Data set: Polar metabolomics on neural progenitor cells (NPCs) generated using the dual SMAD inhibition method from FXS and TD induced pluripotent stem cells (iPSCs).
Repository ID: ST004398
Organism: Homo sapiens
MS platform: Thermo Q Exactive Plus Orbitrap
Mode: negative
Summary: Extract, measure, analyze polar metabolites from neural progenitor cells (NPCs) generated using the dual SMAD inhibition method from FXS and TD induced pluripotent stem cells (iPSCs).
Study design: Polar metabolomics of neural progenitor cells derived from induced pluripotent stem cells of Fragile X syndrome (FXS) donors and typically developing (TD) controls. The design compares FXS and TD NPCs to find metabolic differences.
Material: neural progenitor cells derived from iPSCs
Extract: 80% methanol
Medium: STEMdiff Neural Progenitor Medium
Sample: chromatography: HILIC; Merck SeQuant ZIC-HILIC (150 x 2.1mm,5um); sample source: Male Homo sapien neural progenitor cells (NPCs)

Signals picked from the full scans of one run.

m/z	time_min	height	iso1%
116.024	2.27	1.5e6	-
213.089	2.27	1.5e6	-
119.024	2.27	1.4e6	-
133.040	2.27	1.4e6	-
135.030	2.27	1.3e6	-
210.078	2.27	1.3e6	-
135.055	2.27	1.2e6	-
164.046	2.27	1.2e6	-
216.089	2.27	1.2e6	-
120.019	2.27	1.2e6	-
200.093	2.27	1.2e6	-
117.019	2.27	1.2e6	-
158.046	2.27	1.1e6	-
106.040	2.29	6.5e7	5
83.024	2.29	1.7e7	4
92.024	2.29	5.3e6	-
133.051	2.29	5.2e6	-
99.019	2.29	3.9e6	-
93.008	2.29	3.2e6	-
108.019	2.29	2.9e6	-
86.023	2.29	2.6e6	-
100.998	2.29	2.5e6	-
149.046	2.29	2.4e6	-
94.003	2.29	1.7e6	-
190.073	2.29	1.4e6	-
225.089	2.29	1.4e6	12
76.003	2.29	1.3e6	-
214.073	2.29	1.2e6	-
147.030	2.29	1.2e6	-
188.057	2.29	1.1e6	-
166.061	2.29	1.1e6	-
162.077	2.29	1.1e6	-
160.062	2.29	1.1e6	-
119.060	2.29	1.1e6	-
242.176	2.31	1.1e6	18
106.040	2.39	4.3e7	-
83.024	2.39	1.0e7	-
136.050	2.41	3.3e6	-
129.055	2.43	9.3e6	7
297.134	2.44	1.4e7	15
135.044	2.46	1.4e6	-
236.093	2.46	1.2e6	11
115.075	2.46	1.1e6	-
202.108	2.46	1.1e6	-
107.035	2.48	1.7e7	-
83.024	2.50	1.2e7	-
92.024	2.50	3.5e6	-
136.050	2.50	3.2e6	-
100.998	2.50	1.3e6	-
149.000	2.62	1.7e6	-
106.040	2.67	4.1e7	-
83.024	2.79	1.4e7	-
106.040	2.81	4.7e7	-
107.035	2.81	1.9e7	-
109.039	2.81	1.4e7	-
132.056	2.81	1.3e7	-
145.051	2.81	1.1e7	-
91.029	2.81	9.2e6	-
82.028	2.81	5.1e6	5
157.051	2.81	5.0e6	-
92.024	2.81	4.3e6	-
105.045	2.81	4.0e6	9
150.066	2.81	3.8e6	-
136.050	2.81	3.6e6	8
123.055	2.81	3.5e6	7
81.044	2.81	3.3e6	6
122.035	2.81	3.3e6	-
175.062	2.81	3.0e6	-
124.050	2.81	2.9e6	-
82.040	2.81	2.8e6	-
162.066	2.81	2.5e6	6
110.035	2.81	2.3e6	-
114.018	2.81	2.0e6	-
144.056	2.81	1.9e6	-
138.066	2.81	1.8e6	-
108.055	2.81	1.8e6	-
111.055	2.81	1.8e6	-
125.034	2.81	1.8e6	-
137.035	2.81	1.7e6	-
161.046	2.81	1.7e6	-
95.024	2.81	1.7e6	-
177.077	2.81	1.6e6	-
98.023	2.81	1.6e6	-
74.023	2.81	1.5e6	-
97.039	2.81	1.5e6	-
94.003	2.81	1.3e6	-
111.019	2.81	1.3e6	-
134.071	2.81	1.2e6	-
96.055	2.81	1.2e6	-
161.082	2.81	1.2e6	-
75.007	2.81	1.2e6	-
454.318	2.86	1.5e6	27
89.023	2.88	2.2e6	3
111.055	2.88	1.6e6	-
105.045	2.91	2.8e6	-
190.054	3.03	3.3e6	-
83.024	3.07	1.0e7	-
123.055	3.12	2.8e6	-
353.049	3.12	1.1e6	20
105.045	3.15	3.4e6	-
121.028	3.17	2.0e6	-
106.040	3.24	5.6e7	5
107.035	3.24	2.2e7	-
105.045	3.24	4.5e6	-
123.055	3.24	3.8e6	-
111.055	3.24	2.0e6	-
138.066	3.24	2.0e6	7
94.003	3.24	1.8e6	-
75.007	3.24	1.2e6	-
89.023	3.29	2.0e6	-
166.053	3.36	1.2e6	-
74.023	3.41	1.2e6	-
106.040	3.43	4.8e7	-
83.024	3.43	1.5e7	-
134.035	3.43	4.5e6	8
92.024	3.43	4.1e6	7
105.045	3.43	3.8e6	6
123.055	3.43	3.7e6	-
108.019	3.43	2.2e6	-
114.018	3.43	1.8e6	-
90.008	3.43	1.8e6	-
138.030	3.43	1.2e6	-
210.078	3.43	1.1e6	-
81.044	3.50	2.5e6	-
106.040	3.53	3.4e7	-
107.035	3.67	1.4e7	-
105.045	3.67	2.6e6	-
123.055	3.67	2.3e6	-
92.024	3.69	3.2e6	4
136.050	3.69	2.6e6	-
107.024	3.69	2.0e6	6
86.023	3.69	1.7e6	-
89.023	3.93	2.2e6	-
92.024	3.98	2.6e6	-
123.044	3.98	2.4e6	-
93.033	4.03	2.6e6	-
106.040	4.10	3.5e7	-
107.035	4.10	1.3e7	-
134.035	4.10	3.1e6	-
120.055	4.10	3.1e6	-
148.051	4.10	3.0e6	9
105.045	4.10	2.7e6	6
92.024	4.10	2.5e6	-
136.050	4.10	2.4e6	-
90.008	4.10	1.1e6	-
107.024	4.12	2.0e6	5
441.210	4.22	2.4e6	20
121.028	4.22	1.8e6	-
220.101	4.24	3.1e7	10
87.007	4.24	2.4e6	-
106.040	4.27	1.5e7	-
106.040	4.34	2.7e7	-
89.023	4.36	2.3e6	4
437.214	4.41	1.9e6	20
218.103	4.43	3.3e7	9
107.043	4.43	1.6e6	-
120.056	4.48	2.7e6	-
83.024	4.50	1.1e7	-
105.045	4.50	2.7e6	-
136.050	4.50	2.7e6	-
106.040	4.60	2.8e7	-
134.035	4.60	2.5e6	-
130.050	4.62	2.3e6	5
88.039	4.62	1.2e6	-
134.035	4.77	2.2e6	-
89.023	4.79	2.3e6	-
121.028	4.79	1.8e6	-
164.071	4.81	1.0e7	10
106.040	4.86	2.5e7	-
89.023	4.96	1.0e7	-
145.051	4.96	7.8e6	8
120.056	4.96	3.4e6	-
134.035	4.96	3.3e6	-
157.051	4.96	3.2e6	9
105.045	4.96	3.1e6	9
136.050	4.96	2.9e6	7
118.040	4.96	2.8e6	6
133.051	4.96	2.7e6	5
92.024	4.96	2.7e6	-
122.035	4.96	2.6e6	7
159.067	4.96	2.5e6	8
186.078	4.96	2.4e6	13
175.062	4.96	2.0e6	8
198.078	4.96	1.5e6	-
189.077	4.96	1.5e6	7
108.019	4.96	1.4e6	-
173.046	4.96	1.3e6	-
172.062	4.96	1.3e6	-
160.051	4.96	1.2e6	-
98.023	4.96	1.2e6	-
146.035	4.96	1.2e6	-
202.073	4.96	1.1e6	13
160.061	5.00	3.0e6	7
172.957	5.03	1.3e6	-
93.033	5.10	2.6e6	-
89.023	5.12	2.3e8	4
83.024	5.12	9.2e6	-
82.028	5.12	3.3e6	-
187.041	5.15	1.9e7	7
186.045	5.15	4.8e6	8
87.007	5.15	1.2e6	-
270.976	5.17	1.3e6	-
288.986	5.17	1.2e6	-
89.020	5.17	1.2e6	-
93.033	5.19	2.5e6	-
89.023	5.22	2.4e8	-
146.045	5.22	2.0e6	-
134.035	5.24	3.6e6	-
106.040	5.27	3.7e7	-
107.035	5.27	1.5e7	-
130.086	5.27	7.9e6	7
131.035	5.27	4.7e6	-
82.028	5.27	3.6e6	4
105.045	5.27	3.1e6	-
120.055	5.27	3.0e6	-
122.035	5.27	3.0e6	-
93.008	5.27	1.7e6	-
114.018	5.27	1.2e6	-
121.028	5.31	1.8e6	-
89.023	5.36	6.9e7	-
411.057	5.39	1.4e6	15
217.083	5.41	3.2e6	8
82.028	5.41	1.8e6	-
93.033	5.45	2.6e6	-
118.040	5.45	2.4e6	-
455.182	5.48	5.5e6	16
106.040	5.53	4.8e7	5
83.024	5.53	1.3e7	3
145.051	5.53	9.9e6	-
91.029	5.53	7.6e6	-
92.024	5.53	4.8e6	-
148.051	5.53	4.6e6	-
134.035	5.53	4.6e6	-
82.028	5.53	4.3e6	-
122.035	5.53	4.2e6	-
136.050	5.53	3.8e6	-
163.062	5.53	3.4e6	-
107.024	5.53	2.9e6	-
108.019	5.53	2.6e6	-
122.975	5.53	2.5e6	-
82.040	5.53	2.5e6	-
95.024	5.53	2.4e6	-
110.035	5.53	2.2e6	-
90.008	5.53	2.0e6	-
99.019	5.53	1.8e6	-
149.046	5.53	1.8e6	-
111.055	5.53	1.7e6	-
98.023	5.53	1.7e6	-
138.066	5.53	1.7e6	-
94.003	5.53	1.7e6	-
187.062	5.53	1.6e6	-
161.046	5.53	1.5e6	-
116.024	5.53	1.5e6	-
86.023	5.53	1.4e6	-
152.045	5.53	1.3e6	-
164.046	5.53	1.2e6	-
120.019	5.53	1.2e6	-
150.030	5.53	1.1e6	-
240.090	5.55	2.1e6	10
237.091	5.57	4.9e8	8
475.190	5.57	4.3e7	20
128.034	5.57	3.2e7	6
130.086	5.57	7.6e6	-
123.044	5.57	2.5e6	-
235.076	5.58	1.8e6	-
238.089	5.60	2.5e6	-
259.073	5.60	1.5e6	14
107.035	5.62	1.6e7	-
83.024	5.62	9.1e6	-
122.035	5.62	3.3e6	-
79.955	5.62	2.4e6	-
108.019	5.62	1.7e6	-
121.028	5.67	2.0e6	-
79.955	5.67	2.0e6	-
429.119	5.76	1.3e6	-
106.040	5.78	2.1e7	-
91.029	5.78	3.4e6	-
93.033	5.78	2.6e6	-
497.173	5.79	4.9e6	19
411.057	5.81	2.2e6	17
145.051	5.85	9.4e6	-
120.056	5.85	3.7e6	-
122.035	5.85	3.5e6	-
105.045	5.85	3.2e6	-
150.066	5.85	3.1e6	-
86.023	5.85	1.4e6	-
114.018	5.85	1.3e6	-
146.045	5.93	2.1e7	6
116.034	5.93	1.9e6	-
98.023	5.93	1.7e6	-
107.035	5.95	1.2e7	-
74.023	5.97	1.4e6	-
106.040	6.00	3.8e7	-
83.024	6.00	1.1e7	3
91.029	6.00	6.0e6	-
136.051	6.00	3.7e6	-
82.028	6.00	3.7e6	-
81.044	6.00	2.9e6	-
123.055	6.00	2.7e6	-
124.050	6.00	2.5e6	-
175.062	6.00	2.4e6	9
107.024	6.00	2.3e6	6
110.035	6.00	2.2e6	-
82.040	6.00	2.1e6	-
162.066	6.00	2.0e6	-
108.019	6.00	1.9e6	-
121.040	6.00	1.8e6	-
95.024	6.00	1.7e6	-
149.046	6.00	1.7e6	-
138.066	6.00	1.7e6	6
125.034	6.00	1.6e6	-
111.055	6.00	1.5e6	-
137.035	6.00	1.5e6	-
97.039	6.00	1.2e6	-
94.003	6.00	1.2e6	-
134.071	6.00	1.2e6	-
190.073	6.00	1.2e6	-
152.046	6.00	1.1e6	-
108.055	6.00	1.1e6	-
91.029	6.07	3.7e6	-
107.035	6.19	2.0e7	-
89.023	6.19	1.3e7	-
109.039	6.19	1.2e7	-
132.056	6.19	1.0e7	8
91.029	6.19	7.3e6	6
131.035	6.19	5.2e6	-
148.051	6.19	4.8e6	8
134.035	6.19	4.4e6	6
157.051	6.19	4.2e6	8
120.056	6.19	4.2e6	-
92.024	6.19	4.0e6	-
105.045	6.19	4.0e6	-
122.035	6.19	3.9e6	-
121.051	6.19	3.7e6	6
118.040	6.19	3.7e6	-
130.040	6.19	3.6e6	7
171.067	6.19	3.5e6	10
163.062	6.19	3.3e6	-
159.067	6.19	3.1e6	-
133.051	6.19	2.9e6	-
186.078	6.19	2.9e6	-
107.024	6.19	2.7e6	-
107.043	6.19	2.7e6	-
147.067	6.19	2.5e6	-
93.008	6.19	2.1e6	-
189.077	6.19	2.0e6	-
90.008	6.19	1.7e6	-
177.077	6.19	1.7e6	-
187.062	6.19	1.7e6	-
198.078	6.19	1.7e6	10
144.056	6.19	1.6e6	-
172.062	6.19	1.6e6	-
173.046	6.19	1.6e6	-
173.082	6.19	1.6e6	-
202.073	6.19	1.5e6	-
146.071	6.19	1.4e6	-
146.035	6.19	1.4e6	-
164.046	6.19	1.3e6	-
160.051	6.19	1.3e6	-
216.089	6.19	1.1e6	-
150.030	6.19	1.1e6	-
123.019	6.19	1.1e6	-
214.073	6.19	1.1e6	-
106.040	6.33	2.8e7	-
91.029	6.35	4.4e6	-
191.019	6.35	2.1e6	-
129.018	6.35	2.0e6	7
166.053	6.35	1.2e6	-
106.040	6.40	2.6e7	-
116.070	6.43	6.4e6	5
91.029	6.47	4.0e6	-
158.045	6.54	2.1e6	8
94.979	6.64	8.3e6	-
114.055	6.66	1.7e7	5
107.035	6.66	1.7e7	-
91.029	6.66	5.6e6	-
105.045	6.66	3.2e6	-
76.969	6.66	1.3e6	-
83.024	6.69	8.4e6	-
108.019	6.69	2.0e6	-
180.066	6.73	1.0e7	10
202.048	6.73	1.6e6	10
383.123	6.74	1.7e6	19
354.032	6.74	1.2e6	14
172.957	6.92	2.4e6	-
287.052	7.09	1.8e6	-
106.040	7.11	3.1e7	-
83.024	7.11	6.6e6	-
91.029	7.11	4.3e6	-
136.050	7.11	2.7e6	-
111.019	7.11	1.7e6	-
135.029	7.14	2.1e7	4
323.079	7.14	1.9e6	11
367.106	7.16	1.2e6	13
245.043	7.31	4.0e6	7
378.098	7.36	1.2e6	16
83.024	7.40	4.4e6	-
181.071	7.42	5.6e6	7
209.934	7.42	1.2e6	-
363.023	7.43	1.9e6	13
